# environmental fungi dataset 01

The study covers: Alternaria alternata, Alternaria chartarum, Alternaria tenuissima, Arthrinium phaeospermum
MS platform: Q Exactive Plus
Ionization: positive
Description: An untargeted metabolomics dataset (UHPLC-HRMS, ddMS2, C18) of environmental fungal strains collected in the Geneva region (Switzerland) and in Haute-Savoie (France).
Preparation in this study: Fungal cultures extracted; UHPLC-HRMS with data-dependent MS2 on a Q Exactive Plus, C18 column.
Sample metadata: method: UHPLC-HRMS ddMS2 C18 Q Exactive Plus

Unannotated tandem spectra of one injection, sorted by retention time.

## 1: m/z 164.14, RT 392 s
164.1435 100
154.9903 2
149.1201 5
148.1120 1
135.1043 10
131.9745 15
118.8857 1
113.9640 24
108.9582 1
107.9503 1
90.9483 9
72.9379 14

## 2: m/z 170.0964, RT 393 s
170.0965 100
153.0702 1
146.9615 2
128.9509 3
93.0579 21
92.0501 13
65.0393 1

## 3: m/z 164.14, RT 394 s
164.1436 100
154.9908 1
149.1202 4
145.9899 1
135.1043 8
134.0968 1
131.9745 15
119.0589 1
113.9641 22
90.9482 7
72.9380 11
55.9351 1

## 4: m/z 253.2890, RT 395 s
230.2351 3
221.8856 2
184.8900 4
85.1018 54
71.0863 88
65.9615 20
57.0708 100

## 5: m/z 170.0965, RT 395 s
170.0965 100
153.0698 1
146.9615 2
128.9510 2
93.0579 20
92.0501 14
65.0394 1

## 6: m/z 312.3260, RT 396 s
312.3281 32
287.9507 5
220.1749 5
206.7721 4
182.0219 4
99.1178 5
88.0762 5
85.1020 60
71.0863 100
66.0854 38
57.0708 89
51.9507 4

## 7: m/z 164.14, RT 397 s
164.1435 100
154.9902 2
149.1201 4
135.1044 9
134.0971 1
131.9745 15
113.9641 22
108.9588 1
90.9482 7
72.9379 11
65.9632 4
65.9595 1
55.9352 1

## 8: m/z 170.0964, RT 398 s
170.0965 100
153.0697 1
146.9617 2
128.9508 2
93.0579 22
92.0501 13
65.0393 1

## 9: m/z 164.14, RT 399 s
164.1435 100
154.9902 1
149.1199 4
148.1121 1
135.1043 10
131.9745 15
113.9641 25
108.9584 1
99.9485 1
93.0575 1
90.9483 6
72.9379 13
65.9641 1
65.9604 2

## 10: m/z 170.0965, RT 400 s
170.0965 100
153.0702 1
146.9613 2
128.9510 3
93.0579 20
92.0501 13
65.0393 1

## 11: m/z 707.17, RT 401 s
707.1689 100
200.1242 5
154.8181 4
94.9644 4
74.1079 4

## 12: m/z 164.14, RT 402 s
164.1435 100
154.9904 1
149.1198 4
135.1043 10
131.9745 14
127.9793 1
113.9641 20
108.9586 1
99.9488 1
90.9483 7
72.9379 13
71.9301 1
65.9643 1
65.9605 2
55.9352 1
